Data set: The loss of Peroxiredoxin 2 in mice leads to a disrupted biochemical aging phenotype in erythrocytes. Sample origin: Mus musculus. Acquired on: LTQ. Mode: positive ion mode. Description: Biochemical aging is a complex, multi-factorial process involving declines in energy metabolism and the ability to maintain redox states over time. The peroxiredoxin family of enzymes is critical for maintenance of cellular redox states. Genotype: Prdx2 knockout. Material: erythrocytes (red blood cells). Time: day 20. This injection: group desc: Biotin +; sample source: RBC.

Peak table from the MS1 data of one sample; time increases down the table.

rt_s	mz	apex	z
326	859.6	2.5e4	-
326	672.5	2.3e4	-
326	609.3	2.0e4	-
326	536.2	1.8e4	-
327	343.2	5.2e4	-
327	263.3	4.0e4	-
327	422.1	3.7e4	-
327	854.3	3.5e4	-
327	451.1	2.9e4	-
327	228.3	2.8e4	-
327	800.5	2.7e4	-
327	734.6	1.8e4	-
327	850.2	1.5e4	-
327	733.2	1.4e4	-
327	588.3	1.3e4	-
327	877.7	1.2e4	-
327	778.4	5.1e4	-
327	432.3	4.9e4	-
327	727.5	4.6e4	-
327	771.6	3.8e4	-
327	851.9	2.9e4	-
327	666.5	2.7e4	-
327	490.3	2.6e4	-
327	208.2	2.3e4	-
327	656.3	2.2e4	-
327	767.4	5.9e4	-
327	721.6	5.2e4	-
327	486.1	5.0e4	1
327	766.5	5.0e4	-
327	201.0	4.9e4	-
327	283.2	4.5e4	-
327	554.4	3.8e4	-
327	491.4	2.9e4	-
327	206.2	2.6e4	-
327	695.9	2.2e4	-
327	601.3	2.1e4	-
327	686.5	1.8e4	-
327	220.1	1.4e4	-
327	840.9	1.4e4	-
328	639.5	4.4e4	-
328	223.2	4.1e4	-
328	553.4	3.2e4	-
328	646.4	3.2e4	-
328	596.5	3.2e4	-
328	531.2	3.0e4	-
328	826.7	2.8e4	-
328	849.6	2.4e4	-
328	643.4	2.0e4	-
328	551.5	5.9e4	-
328	468.1	4.8e4	-
328	805.1	3.7e4	-
328	815.5	3.1e4	-
328	725.6	3.1e4	-
328	745.1	2.8e4	-
328	495.9	2.7e4	-
328	681.4	2.6e4	1
328	741.6	2.3e4	-
328	845.5	2.3e4	-
328	261.3	2.2e4	-
328	540.4	2.1e4	-
328	294.3	1.7e4	-
328	191.1	1.2e4	-
328	765.0	1.2e4	-
329	796.5	6.1e4	-
329	371.2	5.0e4	-
329	717.1	4.8e4	-
329	628.4	4.8e4	-
329	408.4	4.4e4	-
329	326.2	3.9e4	-
329	630.5	3.5e4	-
329	467.5	3.5e4	-
329	853.1	3.3e4	-
329	390.0	2.9e4	-
329	572.3	2.8e4	-
329	804.0	2.8e4	-
329	755.4	2.2e4	-
329	859.1	1.9e4	-
329	613.5	1.7e4	-
329	512.2	5.8e4	1
329	629.4	5.3e4	-
329	453.2	4.3e4	-
329	364.1	4.2e4	-
329	623.3	3.8e4	-
329	310.2	3.3e4	-
329	718.9	3.2e4	1
329	514.2	2.8e4	-
329	663.3	2.3e4	-
329	739.6	2.1e4	-
329	710.4	2.1e4	-
329	188.1	1.9e4	-
329	688.3	1.6e4	-
329	863.4	1.4e4	-
329	823.2	1.3e4	-
329	319.2	5.2e4	-
329	365.2	4.6e4	-
329	578.4	4.1e4	-
329	164.3	3.2e4	-
329	678.2	2.5e4	-
329	884.2	2.3e4	-
329	867.4	2.1e4	-
329	706.3	2.0e4	-
329	750.5	2.0e4	-
329	618.3	1.9e4	-
329	869.5	1.6e4	-
329	763.7	1.3e4	-
330	852.6	2.8e4	-
330	452.2	2.5e4	-
330	640.6	2.3e4	-
330	708.4	2.0e4	-
330	213.2	1.7e4	-
330	491.9	1.5e4	-
330	575.3	1.3e4	-
330	321.2	5.8e4	-
330	392.1	5.5e4	-
330	477.7	4.8e4	-
330	516.3	3.3e4	-
330	509.5	3.3e4	-
330	400.3	2.8e4	-
330	614.4	2.1e4	-
330	693.6	1.9e4	-
330	230.2	1.5e4	-
330	158.3	1.3e4	-
330	153.2	1.1e4	-
331	607.3	3.8e4	-
331	797.5	3.2e4	-
331	285.2	3.1e4	-
331	604.4	2.8e4	1
331	804.7	2.5e4	-
331	624.4	2.5e4	-
331	703.8	2.3e4	-
331	457.4	2.1e4	-
331	692.4	2.1e4	-
331	296.2	1.9e4	-
331	237.3	1.9e4	-
331	657.5	1.6e4	-
331	493.3	1.4e4	-
331	462.1	3.1e4	-
331	819.9	2.7e4	-
331	758.2	2.2e4	-
331	535.4	1.9e4	-
331	640.2	1.5e4	-
331	868.4	1.5e4	-
331	667.6	1.4e4	-
331	476.3	5.0e4	-
331	798.5	4.6e4	1
331	306.4	3.1e4	-
331	560.4	2.7e4	-
331	610.2	2.5e4	-
331	660.5	1.9e4	-
331	291.2	1.9e4	-
331	789.9	1.8e4	-
331	839.7	1.7e4	-
331	216.1	1.4e4	-
331	235.1	1.3e4	-
332	368.4	4.7e4	-
332	436.2	3.6e4	-
332	680.3	3.0e4	-
332	842.6	2.9e4	-
332	672.2	2.7e4	-
332	866.5	2.7e4	-
332	487.3	2.5e4	-
332	903.7	2.3e4	-
332	681.5	2.2e4	-
332	730.5	2.1e4	-
332	778.2	1.8e4	-
332	250.1	1.7e4	-
332	215.2	1.6e4	-
332	594.3	5.4e4	-
332	327.2	4.4e4	-
332	580.3	4.3e4	-
332	748.5	3.5e4	-
332	379.3	2.7e4	-
332	639.2	2.4e4	-
332	865.3	2.2e4	-
332	777.6	2.0e4	-
332	828.5	1.9e4	-
332	572.0	1.9e4	-
332	282.2	1.9e4	-
332	642.3	1.8e4	-
332	242.3	1.5e4	-
332	537.3	1.4e4	-
332	261.3	1.3e4	-
332	739.7	1.2e4	-
332	601.4	1.0e4	-
333	648.3	5.7e4	-
333	824.5	5.0e4	-
333	635.3	4.7e4	-
333	545.4	4.6e4	-
333	649.4	4.2e4	-
333	751.8	4.1e4	-
333	406.9	3.8e4	-
333	890.1	3.4e4	-
333	838.5	3.3e4	1
333	556.2	3.1e4	-
333	840.5	3.0e4	-
333	638.3	2.7e4	-
333	822.5	2.7e4	-
333	846.6	2.5e4	-
333	613.2	2.2e4	-
333	876.5	2.0e4	-
